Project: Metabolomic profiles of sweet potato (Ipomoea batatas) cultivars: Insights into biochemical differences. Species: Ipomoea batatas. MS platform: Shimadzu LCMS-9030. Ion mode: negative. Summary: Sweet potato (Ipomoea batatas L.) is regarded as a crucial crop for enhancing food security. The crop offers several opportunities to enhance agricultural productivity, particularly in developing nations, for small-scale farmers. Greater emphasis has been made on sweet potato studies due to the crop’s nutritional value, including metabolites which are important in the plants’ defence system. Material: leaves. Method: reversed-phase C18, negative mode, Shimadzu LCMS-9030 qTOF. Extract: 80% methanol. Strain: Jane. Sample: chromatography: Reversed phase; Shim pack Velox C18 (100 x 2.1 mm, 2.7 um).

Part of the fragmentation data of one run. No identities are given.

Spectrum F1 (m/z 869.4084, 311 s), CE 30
# m/z  Abund
739.3736  100

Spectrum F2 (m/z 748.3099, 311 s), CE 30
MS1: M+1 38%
# m/z  Abund
173.0461  100

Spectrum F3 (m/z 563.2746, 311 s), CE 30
# m/z  Abund
161.0242  40
164.0715  95
354.2083  47
563.2789  100

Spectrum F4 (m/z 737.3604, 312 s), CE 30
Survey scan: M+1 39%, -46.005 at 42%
# m/z  Abund
293.2125  88
397.1350  51
415.1477  100

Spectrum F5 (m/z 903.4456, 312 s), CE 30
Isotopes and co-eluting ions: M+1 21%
# m/z  Abund
903.4512  100

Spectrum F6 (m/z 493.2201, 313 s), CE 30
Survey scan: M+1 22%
# m/z  Abund
293.1759  100
325.2038  56

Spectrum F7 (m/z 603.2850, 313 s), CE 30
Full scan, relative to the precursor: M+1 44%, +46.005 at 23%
# m/z  Abund
133.0311  19
135.0485  16
161.0246  100
462.9581  9
603.2809  100

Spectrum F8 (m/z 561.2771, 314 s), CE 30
# m/z  Abund
161.0240  100
447.5229  12
561.2706  37

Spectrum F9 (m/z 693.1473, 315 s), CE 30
# m/z  Abund
191.0528  30
339.0517  100

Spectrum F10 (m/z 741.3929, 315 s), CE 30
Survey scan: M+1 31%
# m/z  Abund
741.3912  100

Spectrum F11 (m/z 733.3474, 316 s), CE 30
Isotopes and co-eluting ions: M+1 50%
# m/z  Abund
689.3578  100

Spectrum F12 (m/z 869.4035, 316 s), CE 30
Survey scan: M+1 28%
# m/z  Abund
125.0263  42
739.3760  100
862.4230  16

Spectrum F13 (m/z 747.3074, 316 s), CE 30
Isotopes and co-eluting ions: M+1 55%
# m/z  Abund
173.0449  40
335.0790  100
367.0989  33
411.2189  25
543.1143  77

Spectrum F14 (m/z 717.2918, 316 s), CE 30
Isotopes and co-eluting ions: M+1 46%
# m/z  Abund
111.0460  67
173.0463  79
335.0770  100
381.2074  78
555.2598  65
717.2896  45

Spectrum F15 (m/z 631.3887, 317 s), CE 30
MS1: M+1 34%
# m/z  Abund
631.3836  100

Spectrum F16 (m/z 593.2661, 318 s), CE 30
# m/z  Abund
121.0287  31
165.0548  14
209.0462  37
225.0068  12
593.2656  100

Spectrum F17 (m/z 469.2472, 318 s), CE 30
# m/z  Abund
389.2501  100

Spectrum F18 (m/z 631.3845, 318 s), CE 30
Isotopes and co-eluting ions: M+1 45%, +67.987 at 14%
# m/z  Abund
418.9057  3
631.3892  100

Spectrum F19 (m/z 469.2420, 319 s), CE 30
# m/z  Abund
389.2538  100

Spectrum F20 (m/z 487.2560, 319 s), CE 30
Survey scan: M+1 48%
# m/z  Abund
486.3715  100

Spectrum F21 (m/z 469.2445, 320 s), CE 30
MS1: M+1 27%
# m/z  Abund
323.1848  100

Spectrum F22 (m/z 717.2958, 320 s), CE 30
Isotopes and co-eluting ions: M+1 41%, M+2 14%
# m/z  Abund
173.0442  68
179.0375  21
335.0770  100
351.0745  27
381.2086  49
513.1077  65
717.2961  83

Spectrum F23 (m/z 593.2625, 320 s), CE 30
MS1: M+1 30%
# m/z  Abund
225.0071  26
243.0192  7
593.2625  100

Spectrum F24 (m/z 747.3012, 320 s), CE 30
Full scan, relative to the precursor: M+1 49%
# m/z  Abund
173.0459  100
207.0307  47
411.2216  59
543.1161  64
649.0410  23

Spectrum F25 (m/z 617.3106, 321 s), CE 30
# m/z  Abund
152.3714  17
172.9581  17
411.2183  41
529.3034  100

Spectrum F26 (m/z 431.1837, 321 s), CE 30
# m/z  Abund
257.5130  100

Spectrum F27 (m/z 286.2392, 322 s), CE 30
# m/z  Abund
104.0030  100

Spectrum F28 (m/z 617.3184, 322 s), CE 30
# m/z  Abund
529.3043  100

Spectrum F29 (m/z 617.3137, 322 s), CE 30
# m/z  Abund
207.0276  68
529.3054  100

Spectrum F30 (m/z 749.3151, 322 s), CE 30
# m/z  Abund
173.0453  76
339.0494  49
717.2894  100
